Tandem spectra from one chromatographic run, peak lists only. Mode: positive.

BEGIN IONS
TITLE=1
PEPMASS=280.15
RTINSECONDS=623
217.030 17
220.080 3
234.104 2
237.965 3
244.940 8
246.929 10
247.923 100
252.077 2
262.075 18
262.915 7
END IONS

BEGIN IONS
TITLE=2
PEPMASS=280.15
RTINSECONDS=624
79.902 5
100.949 5
106.033 5
106.989 5
115.111 5
172.106 11
189.127 18
192.139 8
217.124 15
243.266 4
245.155 7
247.072 8
248.078 100
253.304 6
END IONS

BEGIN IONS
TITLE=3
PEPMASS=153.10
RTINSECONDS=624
82.937 20
83.915 32
92.886 5
106.916 19
109.081 9
111.029 25
121.018 31
134.924 100
135.987 9
138.957 5
END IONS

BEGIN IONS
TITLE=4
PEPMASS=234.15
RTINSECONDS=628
66.077 2
145.097 2
156.088 6
157.096 14
158.072 9
158.104 9
173.091 35
178.079 10
184.096 3
188.115 100
END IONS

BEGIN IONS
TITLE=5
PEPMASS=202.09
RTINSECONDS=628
123.969 21
131.925 6
134.095 5
145.005 5
145.913 100
147.126 5
159.173 4
160.026 8
170.102 8
174.093 16
182.162 3
184.061 48
185.013 11
187.126 3
END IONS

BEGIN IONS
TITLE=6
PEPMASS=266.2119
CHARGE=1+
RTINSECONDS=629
169.038 2
198.068 3
205.016 3
221.973 6
223.011 4
224.070 3
226.118 9
232.175 6
233.020 47
235.922 5
240.009 4
250.079 42
250.994 100
253.077 4
END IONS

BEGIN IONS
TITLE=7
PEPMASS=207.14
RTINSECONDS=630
71.910 10
89.008 10
129.000 10
132.912 26
145.006 15
147.019 14
148.930 8
150.968 33
160.951 33
163.089 7
165.009 27
174.986 10
179.025 18
188.953 100
END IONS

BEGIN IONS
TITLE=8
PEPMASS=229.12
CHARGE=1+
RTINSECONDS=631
120.920 9
149.038 13
167.051 47
169.040 11
176.054 29
182.975 30
185.093 20
186.941 15
194.108 26
197.030 7
198.945 6
201.010 20
211.021 100
211.951 25
END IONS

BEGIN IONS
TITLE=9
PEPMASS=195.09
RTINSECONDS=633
108.912 4
120.871 11
123.119 5
133.099 9
135.108 16
137.959 100
138.985 4
148.957 42
153.054 13
158.986 9
163.071 23
167.079 13
176.917 78
179.979 11
END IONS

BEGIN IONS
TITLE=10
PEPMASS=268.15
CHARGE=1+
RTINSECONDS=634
212.030 3
222.086 2
226.194 2
233.100 33
240.102 3
250.013 17
251.025 100
END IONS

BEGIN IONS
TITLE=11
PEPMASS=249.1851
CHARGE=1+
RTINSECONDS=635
119.021 3
132.937 9
147.035 5
166.969 8
172.971 12
175.050 73
187.047 12
188.984 39
190.993 10
193.012 17
203.046 12
207.012 6
213.003 4
231.037 100
END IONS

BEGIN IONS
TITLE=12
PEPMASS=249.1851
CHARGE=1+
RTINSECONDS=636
119.085 61
121.101 56
133.101 68
145.101 39
147.117 83
149.132 57
161.096 30
161.132 27
173.132 53
175.148 64
187.148 47
189.127 66
189.164 100
231.174 29
END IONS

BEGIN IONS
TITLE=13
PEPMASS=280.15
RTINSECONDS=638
121.031 8
150.078 4
208.891 6
212.020 20
217.104 12
220.051 31
233.989 15
238.209 6
245.101 63
247.994 91
252.073 15
261.991 100
262.964 49
265.107 18
END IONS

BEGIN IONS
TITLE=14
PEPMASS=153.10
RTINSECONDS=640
71.000 2
83.953 13
97.025 5
109.017 26
111.045 8
120.937 100
124.947 25
135.007 57
139.000 2
END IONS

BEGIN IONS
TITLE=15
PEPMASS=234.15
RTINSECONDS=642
145.029 9
146.051 24
148.003 26
159.949 14
174.149 11
175.079 12
176.033 14
177.937 34
187.972 100
192.023 37
193.085 6
206.063 25
216.006 65
217.010 53
END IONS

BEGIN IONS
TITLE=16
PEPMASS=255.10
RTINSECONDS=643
181.097 5
183.083 3
185.006 4
195.156 7
197.027 4
198.941 11
209.035 10
211.135 5
213.000 5
219.149 4
223.046 8
227.129 5
237.016 100
238.011 11
END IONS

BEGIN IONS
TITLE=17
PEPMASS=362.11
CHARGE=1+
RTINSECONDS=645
258.096 3
258.892 6
275.986 62
315.988 100
327.203 5
330.165 2
344.017 21
345.084 12
END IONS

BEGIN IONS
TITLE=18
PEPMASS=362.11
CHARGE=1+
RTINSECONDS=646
86.115 19
100.869 19
120.888 22
120.966 24
123.850 21
276.078 72
316.109 100
END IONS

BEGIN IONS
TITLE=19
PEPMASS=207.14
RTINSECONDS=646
88.908 9
109.013 8
129.124 10
133.026 18
145.042 15
146.988 22
148.965 8
150.926 100
161.023 24
164.919 36
176.878 10
179.011 23
188.949 75
190.988 9
END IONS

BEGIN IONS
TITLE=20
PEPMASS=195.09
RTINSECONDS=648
108.870 4
124.975 3
133.040 14
135.031 22
137.910 100
139.047 5
148.978 33
150.942 4
152.934 9
162.933 10
166.098 3
167.127 11
177.066 47
180.129 10
END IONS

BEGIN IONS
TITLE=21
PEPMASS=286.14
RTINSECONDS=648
201.057 4
221.980 100
222.909 3
224.011 24
225.968 23
228.041 6
240.185 10
240.967 7
242.151 11
250.050 3
254.046 13
258.000 17
267.977 66
269.163 12
END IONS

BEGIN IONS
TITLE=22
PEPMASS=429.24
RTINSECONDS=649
195.038 13
206.993 100
298.988 5
331.343 5
356.975 6
366.902 6
382.911 7
385.156 8
386.182 11
393.123 14
397.018 5
401.186 28
411.067 63
412.045 8
END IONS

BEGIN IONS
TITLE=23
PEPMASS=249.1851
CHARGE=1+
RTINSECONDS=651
132.976 9
147.106 6
167.102 6
172.990 14
175.025 65
186.947 14
188.986 37
191.042 12
192.973 20
203.043 17
206.994 10
213.117 4
220.964 5
231.034 100
END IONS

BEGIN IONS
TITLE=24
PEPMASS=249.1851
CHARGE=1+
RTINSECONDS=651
119.085 59
121.101 44
133.101 73
145.101 34
147.117 86
149.132 42
161.096 44
161.132 35
173.132 39
175.148 73
187.148 41
189.127 54
189.164 100
231.174 39
END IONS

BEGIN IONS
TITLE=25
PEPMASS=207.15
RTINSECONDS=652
88.931 9
119.016 5
132.918 23
136.983 5
144.968 5
147.051 17
150.903 100
160.894 15
164.960 16
174.974 7
179.063 16
189.074 48
190.960 14
192.009 5
END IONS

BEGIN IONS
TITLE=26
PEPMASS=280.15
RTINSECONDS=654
120.906 35
142.894 23
170.087 10
212.013 16
219.845 26
234.113 15
236.887 13
238.027 21
244.983 45
248.045 100
252.013 36
262.071 96
262.803 37
265.152 9
END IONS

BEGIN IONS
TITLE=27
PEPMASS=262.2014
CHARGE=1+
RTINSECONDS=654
178.989 9
189.945 3
193.954 3
200.040 5
204.119 3
207.981 3
218.002 7
219.029 6
222.030 13
228.968 7
236.139 4
245.998 43
247.006 100
248.052 3
END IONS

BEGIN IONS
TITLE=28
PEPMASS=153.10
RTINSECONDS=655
71.000 3
81.000 4
82.924 33
83.914 40
97.035 27
110.988 74
122.989 36
124.943 100
134.878 87
136.035 39
138.083 4
END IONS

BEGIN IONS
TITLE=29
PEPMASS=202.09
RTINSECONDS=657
109.015 6
124.000 21
131.871 11
137.906 7
145.905 100
156.870 4
157.833 8
159.981 17
169.969 3
170.837 4
173.029 35
174.131 86
184.092 77
184.915 6
END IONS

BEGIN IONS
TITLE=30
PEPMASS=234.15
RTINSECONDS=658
119.996 15
146.097 35
147.949 36
159.138 9
160.038 54
164.085 8
175.003 22
178.084 36
188.007 100
192.035 22
201.958 15
206.001 61
215.972 86
216.990 84
END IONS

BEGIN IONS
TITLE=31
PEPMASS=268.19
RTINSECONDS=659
221.955 3
233.025 36
250.007 13
251.040 100
END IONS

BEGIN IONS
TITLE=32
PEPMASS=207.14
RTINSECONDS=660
71.929 27
88.903 15
129.006 14
132.980 24
137.099 14
144.954 15
147.011 24
150.877 56
161.044 26
165.135 33
174.919 10
179.037 26
188.949 100
190.857 25
END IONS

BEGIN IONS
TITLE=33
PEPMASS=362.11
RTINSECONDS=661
244.200 3
275.877 45
299.206 6
300.963 3
316.014 100
317.300 3
318.187 3
326.190 7
326.936 13
330.218 9
330.941 23
344.017 52
344.927 25
353.148 4
END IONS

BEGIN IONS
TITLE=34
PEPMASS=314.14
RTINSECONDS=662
137.939 19
148.917 3
165.989 36
254.069 3
258.031 2
267.890 27
270.045 2
285.101 5
286.070 8
295.994 100
297.110 3
END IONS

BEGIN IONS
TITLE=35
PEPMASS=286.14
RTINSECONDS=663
201.061 5
212.033 5
222.041 100
223.940 27
226.040 22
239.996 6
242.113 16
243.970 7
250.123 5
254.014 13
258.136 17
268.009 66
268.972 8
271.126 3
END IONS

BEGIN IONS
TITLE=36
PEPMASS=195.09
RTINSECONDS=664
89.100 10
95.114 6
106.927 11
109.019 13
110.905 70
132.919 18
134.967 48
135.912 7
137.882 100
148.985 45
153.011 10
162.981 30
166.968 44
177.056 91
END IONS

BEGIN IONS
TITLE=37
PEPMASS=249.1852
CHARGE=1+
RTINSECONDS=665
150.919 11
161.054 7
172.957 8
174.924 19
187.121 5
189.002 22
191.113 5
192.980 6
202.964 12
205.013 5
207.049 22
213.014 15
221.052 4
231.061 100
END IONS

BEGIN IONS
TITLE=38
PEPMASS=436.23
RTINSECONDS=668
234.921 5
306.312 7
312.078 5
346.100 4
372.272 13
373.023 41
390.165 6
392.231 4
399.903 10
400.846 62
408.145 11
418.197 100
419.010 95
427.353 18
END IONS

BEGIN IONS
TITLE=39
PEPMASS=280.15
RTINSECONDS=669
198.999 8
208.111 9
212.112 18
216.010 10
220.065 28
224.099 24
233.946 30
238.109 12
245.046 25
247.988 66
252.058 31
262.087 100
263.076 58
264.912 34
END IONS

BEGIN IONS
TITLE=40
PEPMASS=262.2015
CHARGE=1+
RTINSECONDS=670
176.063 8
200.114 10
200.975 13
202.878 8
204.033 10
208.081 12
218.038 11
219.057 16
220.904 7
222.023 24
229.131 17
232.083 14
246.056 100
246.934 96
END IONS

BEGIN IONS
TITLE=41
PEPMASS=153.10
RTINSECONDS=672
83.045 18
84.005 57
92.917 3
95.087 52
108.079 17
108.967 70
111.026 29
121.036 100
134.923 79
136.053 8
138.963 18
END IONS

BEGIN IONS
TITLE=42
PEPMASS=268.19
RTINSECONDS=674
156.934 14
158.955 4
184.059 2
212.097 3
222.048 2
224.121 2
226.070 5
232.993 35
236.005 6
240.110 5
240.924 3
250.028 31
250.994 100
252.994 5
END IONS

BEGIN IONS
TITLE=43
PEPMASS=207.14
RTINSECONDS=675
71.894 18
88.954 14
110.923 10
133.006 38
144.994 12
146.943 22
149.025 26
150.941 64
160.967 35
163.032 12
165.039 51
174.941 10
179.016 17
189.043 100
END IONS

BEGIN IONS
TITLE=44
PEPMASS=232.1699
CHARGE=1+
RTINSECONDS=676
98.997 25
119.969 26
127.063 34
127.972 23
145.979 31
147.923 40
174.038 32
175.082 28
176.054 30
187.950 61
192.034 37
206.064 76
215.953 100
216.938 91
END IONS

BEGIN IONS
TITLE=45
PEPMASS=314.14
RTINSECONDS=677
109.991 3
137.953 21
148.890 4
165.990 79
212.091 2
267.946 24
284.951 5
285.996 8
295.996 100
END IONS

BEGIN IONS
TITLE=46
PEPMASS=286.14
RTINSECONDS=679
134.913 4
200.915 100
221.963 57
223.950 15
226.035 14
240.005 6
242.100 11
244.049 4
251.003 7
252.983 4
253.979 19
258.057 11
268.063 44
268.858 14
END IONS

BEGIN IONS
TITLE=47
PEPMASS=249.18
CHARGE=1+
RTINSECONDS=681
133.060 6
147.077 5
150.865 6
160.997 5
173.085 5
174.976 15
188.935 16
191.132 5
193.006 5
203.030 9
206.986 19
213.192 7
231.039 100
231.878 6
END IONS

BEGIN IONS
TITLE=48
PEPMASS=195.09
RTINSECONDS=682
88.938 11
92.893 8
110.961 23
120.937 12
133.044 8
134.993 27
137.002 10
137.829 94
149.047 48
150.951 8
152.993 12
162.878 82
167.027 32
176.972 100
END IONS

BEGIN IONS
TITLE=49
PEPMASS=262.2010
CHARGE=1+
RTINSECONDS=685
199.978 44
204.007 8
207.936 12
218.089 20
219.214 16
220.143 34
221.927 19
229.247 10
231.951 13
235.938 8
237.025 8
246.040 100
246.952 60
248.949 38
END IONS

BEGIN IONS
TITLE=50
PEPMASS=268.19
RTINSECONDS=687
109.895 12
116.083 11
142.013 11
157.087 22
177.202 16
197.083 17
221.908 11
226.115 22
233.151 31
238.097 18
240.014 33
250.054 100
251.035 95
253.130 16
END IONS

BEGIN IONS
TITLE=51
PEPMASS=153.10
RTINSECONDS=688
71.036 5
79.083 2
83.111 8
83.986 26
93.047 8
95.001 5
107.100 14
108.990 21
110.960 12
120.944 39
124.990 38
134.972 100
135.943 8
139.117 4
END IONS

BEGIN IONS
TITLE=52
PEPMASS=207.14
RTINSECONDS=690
71.974 16
129.029 11
133.038 48
136.889 14
144.937 21
147.018 28
149.038 17
150.921 50
161.057 37
164.914 74
174.913 13
179.001 28
188.991 100
190.993 9
END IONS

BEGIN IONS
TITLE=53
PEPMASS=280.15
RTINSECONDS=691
194.938 12
201.084 6
210.015 7
220.099 12
224.003 10
233.917 11
236.032 6
238.079 13
245.104 15
248.032 100
248.990 7
252.001 27
261.883 62
263.071 39
END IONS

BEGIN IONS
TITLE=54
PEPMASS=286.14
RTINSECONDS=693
99.966 18
200.898 71
222.126 95
224.091 31
226.043 27
240.014 14
242.056 17
243.962 21
250.945 11
252.947 13
254.052 63
258.010 25
268.026 100
268.989 11
END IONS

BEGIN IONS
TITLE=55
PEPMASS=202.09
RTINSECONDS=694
102.036 2
123.960 15
131.924 17
144.869 3
145.933 100
159.044 7
159.969 3
169.947 9
173.097 2
174.028 8
183.913 12
184.983 12
END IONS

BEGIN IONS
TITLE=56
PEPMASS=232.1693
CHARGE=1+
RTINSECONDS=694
112.998 14
119.943 12
127.005 24
128.056 17
145.992 15
148.003 15
160.088 21
175.987 17
178.043 17
187.957 17
192.010 100
206.130 16
216.075 61
216.989 46
END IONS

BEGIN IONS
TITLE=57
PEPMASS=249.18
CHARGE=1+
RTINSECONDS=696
147.002 3
157.023 4
161.047 5
173.113 5
174.884 13
187.095 4
188.973 18
191.094 6
193.075 6
203.005 8
207.092 5
213.132 9
231.021 100
232.090 13
END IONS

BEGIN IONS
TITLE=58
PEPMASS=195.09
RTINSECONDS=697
122.980 6
134.877 11
137.027 4
137.954 60
149.061 10
150.996 6
152.932 6
154.001 5
159.168 3
162.976 18
166.192 4
166.946 100
176.960 52
178.083 3
END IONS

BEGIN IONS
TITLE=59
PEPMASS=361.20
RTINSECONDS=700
60.066 6
66.077 7
88.888 6
101.103 7
128.062 8
132.127 6
139.889 6
169.122 13
174.148 7
179.179 20
197.189 36
221.155 6
347.391 6
361.199 100
END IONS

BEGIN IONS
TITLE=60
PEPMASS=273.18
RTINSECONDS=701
108.907 21
122.973 20
141.066 6
172.007 7
177.038 13
179.031 59
197.056 100
208.942 13
213.103 13
215.010 12
226.984 40
228.084 6
241.082 5
254.965 88
END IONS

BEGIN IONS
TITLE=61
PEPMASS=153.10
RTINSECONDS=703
59.960 5
68.923 6
81.917 3
82.905 12
83.904 57
93.081 16
95.075 12
96.878 11
98.917 4
109.069 37
120.961 84
125.032 62
135.008 100
136.070 10
END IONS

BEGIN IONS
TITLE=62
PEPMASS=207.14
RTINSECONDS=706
71.985 24
132.900 36
144.946 28
146.967 40
148.996 14
150.941 80
160.884 19
165.061 88
170.899 9
174.998 11
178.939 29
188.989 100
190.871 13
191.953 14
END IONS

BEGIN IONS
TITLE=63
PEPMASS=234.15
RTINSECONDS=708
91.019 76
105.864 26
142.068 36
145.904 30
147.964 34
150.026 18
160.114 36
174.990 33
176.095 24
188.049 44
192.049 100
206.096 29
216.041 92
216.976 38
END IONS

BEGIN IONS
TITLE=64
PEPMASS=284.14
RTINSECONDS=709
206.087 3
221.047 3
228.232 3
238.178 3
241.303 3
241.959 11
244.228 4
248.949 11
251.010 13
252.032 100
256.093 4
266.102 38
267.086 11
269.021 11
END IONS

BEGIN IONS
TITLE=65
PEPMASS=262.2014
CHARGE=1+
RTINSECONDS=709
178.982 7
189.954 7
192.997 4
194.086 7
200.145 6
217.998 13
222.007 21
222.826 5
231.932 14
234.951 6
235.893 8
245.985 100
246.981 66
249.035 5
END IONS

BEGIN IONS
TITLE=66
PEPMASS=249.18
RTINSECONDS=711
147.061 3
161.050 6
173.104 4
175.062 12
187.059 3
188.941 15
191.182 6
193.080 7
202.989 7
207.114 9
213.116 8
220.966 3
231.026 100
231.913 5
END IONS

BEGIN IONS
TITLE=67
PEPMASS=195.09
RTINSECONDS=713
80.923 5
88.941 8
108.845 10
110.043 8
111.008 11
123.037 9
132.975 7
135.038 25
137.908 100
149.089 11
152.971 10
162.857 18
166.981 69
176.956 74
END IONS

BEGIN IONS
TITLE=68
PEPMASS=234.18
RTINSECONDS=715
90.910 47
104.867 20
105.900 15
142.048 19
146.006 17
147.947 39
174.957 17
175.976 27
177.948 20
188.005 40
192.016 66
206.022 28
215.955 55
216.988 100
END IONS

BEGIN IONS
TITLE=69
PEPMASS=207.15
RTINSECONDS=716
71.932 25
88.924 16
132.985 32
144.969 18
146.955 12
149.061 17
151.048 63
161.008 25
164.887 32
174.866 12
179.013 15
188.964 100
189.965 8
192.086 11
END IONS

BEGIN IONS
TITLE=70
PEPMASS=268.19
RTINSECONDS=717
156.951 42
170.969 40
191.080 25
205.104 13
212.013 59
222.093 23
224.888 14
226.106 50
233.047 66
235.869 16
240.084 16
250.133 76
251.003 100
252.964 12
END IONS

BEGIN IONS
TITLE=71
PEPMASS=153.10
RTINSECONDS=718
69.031 7
83.917 14
88.890 9
92.981 12
94.900 19
96.917 3
110.850 36
120.847 100
123.083 3
125.032 9
134.899 62
136.000 3
137.999 13
138.892 37
END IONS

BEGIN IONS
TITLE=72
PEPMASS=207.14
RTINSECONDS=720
71.960 30
88.935 24
129.018 19
132.968 45
137.040 15
145.004 15
146.959 20
151.070 66
161.019 12
164.993 85
175.017 17
179.014 24
189.104 100
191.964 11
END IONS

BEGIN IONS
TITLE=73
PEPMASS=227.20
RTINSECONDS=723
139.036 5
143.006 4
148.990 5
157.004 6
167.038 9
171.042 11
180.980 4
183.060 8
185.000 17
190.980 10
195.007 13
199.059 10
208.978 100
210.017 7
END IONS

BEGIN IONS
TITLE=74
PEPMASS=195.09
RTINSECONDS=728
81.041 6
121.009 7
122.933 6
135.042 11
136.058 8
136.885 5
137.954 100
138.926 5
149.078 19
151.094 5
153.103 11
166.829 55
177.055 61
180.010 13
END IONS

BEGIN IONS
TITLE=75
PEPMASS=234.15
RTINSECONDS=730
114.046 14
146.048 21
147.928 32
160.085 20
175.170 26
175.964 24
176.902 12
177.960 38
187.992 60
191.102 15
192.023 74
206.058 42
215.990 71
217.034 100
END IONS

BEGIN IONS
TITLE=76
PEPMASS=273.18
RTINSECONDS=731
95.008 7
99.866 23
101.016 10
108.889 16
122.923 17
124.952 5
177.098 6
179.021 100
196.992 98
209.031 6
212.954 8
214.992 6
227.075 33
255.077 59
END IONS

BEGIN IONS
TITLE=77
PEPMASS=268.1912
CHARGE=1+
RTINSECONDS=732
123.854 6
138.045 5
157.034 17
170.996 5
182.899 12
212.002 29
222.160 11
226.131 6
232.264 5
233.089 20
236.005 21
240.027 12
250.037 61
250.999 100
END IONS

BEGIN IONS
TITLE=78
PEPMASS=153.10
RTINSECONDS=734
83.977 25
94.954 6
97.123 5
106.900 29
108.917 2
111.038 19
120.920 100
125.028 18
134.951 8
138.833 2
END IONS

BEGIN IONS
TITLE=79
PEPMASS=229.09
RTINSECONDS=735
104.907 21
116.909 5
145.011 5
150.878 100
159.026 4
170.956 6
172.852 15
185.088 5
187.041 9
197.061 6
200.145 7
200.948 18
210.953 51
212.007 8
END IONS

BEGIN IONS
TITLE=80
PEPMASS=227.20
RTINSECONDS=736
134.940 7
145.047 7
153.048 6
156.930 13
158.874 11
166.964 8
170.955 19
181.141 9
182.937 6
184.887 27
191.090 18
194.942 13
199.071 20
208.991 100
END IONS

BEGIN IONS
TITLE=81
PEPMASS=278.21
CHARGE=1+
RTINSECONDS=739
184.087 4
193.138 4
200.838 10
209.981 18
218.271 7
222.063 11
232.082 14
235.963 10
242.095 5
246.003 20
249.211 6
250.011 12
260.087 100
261.144 5
END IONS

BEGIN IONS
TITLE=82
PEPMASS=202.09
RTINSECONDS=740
95.897 3
117.041 3
118.902 3
124.131 6
131.845 10
145.911 100
166.037 3
170.199 10
172.999 7
173.973 14
184.078 3
184.835 3
186.992 3
END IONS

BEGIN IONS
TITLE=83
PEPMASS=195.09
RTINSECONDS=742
121.017 14
123.093 11
124.933 7
132.921 8
134.937 20
136.954 10
137.856 100
138.959 17
149.046 22
151.015 13
163.020 13
167.074 48
177.025 88
180.050 11
END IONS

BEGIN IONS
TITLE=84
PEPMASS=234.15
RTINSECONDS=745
145.936 13
147.991 27
160.058 13
174.079 9
174.911 25
176.015 12
176.990 6
178.019 16
188.113 48
191.196 5
192.091 35
206.036 27
216.051 100
216.996 51
END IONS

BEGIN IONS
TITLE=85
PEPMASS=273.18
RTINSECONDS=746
83.016 5
95.047 7
108.905 14
123.121 9
179.054 65
196.972 100
198.938 10
212.883 9
214.967 18
226.991 20
229.043 5
230.963 5
237.082 5
255.085 69
END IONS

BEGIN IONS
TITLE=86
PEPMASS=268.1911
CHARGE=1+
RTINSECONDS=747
126.095 10
154.935 12
171.056 9
183.000 24
185.094 11
222.236 19
226.120 27
227.097 10
233.126 32
240.050 14
240.743 10
249.994 86
251.101 100
252.980 18
END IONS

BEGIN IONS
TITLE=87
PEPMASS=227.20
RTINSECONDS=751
142.919 6
153.011 6
158.880 15
163.054 10
167.046 12
170.959 25
173.052 14
181.031 14
183.923 6
184.954 15
190.906 12
194.993 17
199.067 15
209.012 100
END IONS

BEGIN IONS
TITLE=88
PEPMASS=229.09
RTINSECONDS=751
98.909 3
104.854 14
144.958 3
150.897 100
154.881 5
159.107 5
172.851 9
182.959 4
185.001 4
187.010 7
196.904 5
201.037 5
210.945 23
212.090 4
END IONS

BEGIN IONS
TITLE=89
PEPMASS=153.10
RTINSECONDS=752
84.031 37
88.917 3
92.862 8
94.970 55
97.002 28
109.047 7
110.955 31
117.083 3
120.888 100
124.869 13
135.157 16
136.003 14
END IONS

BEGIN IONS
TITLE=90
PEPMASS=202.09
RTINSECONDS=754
95.013 4
120.901 4
123.883 15
131.925 14
141.894 4
144.914 4
145.855 100
155.014 4
156.902 8
159.954 14
169.843 9
174.003 6
183.987 12
184.871 7
END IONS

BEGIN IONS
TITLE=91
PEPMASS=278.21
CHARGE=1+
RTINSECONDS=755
173.119 7
192.940 8
201.161 13
204.057 7
210.033 28
227.977 12
232.213 13
234.054 8
235.975 9
245.933 32
250.084 29
260.119 100
261.130 6
263.046 6
END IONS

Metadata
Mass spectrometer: LTQ Orbitrap XL
Preparation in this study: LC-HRMS/MS on LTQ Orbitrap XL, positive electrospray ionization mode.
Study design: Non-target screening of polar organic contaminants in Swiss wastewater effluent using high resolution MS/MS.
Run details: method: positive mode, LTQ Orbitrap XL; material: wastewater effluent
Dataset: Characterising Swiss Wastewater with HR-MS/MS 2014
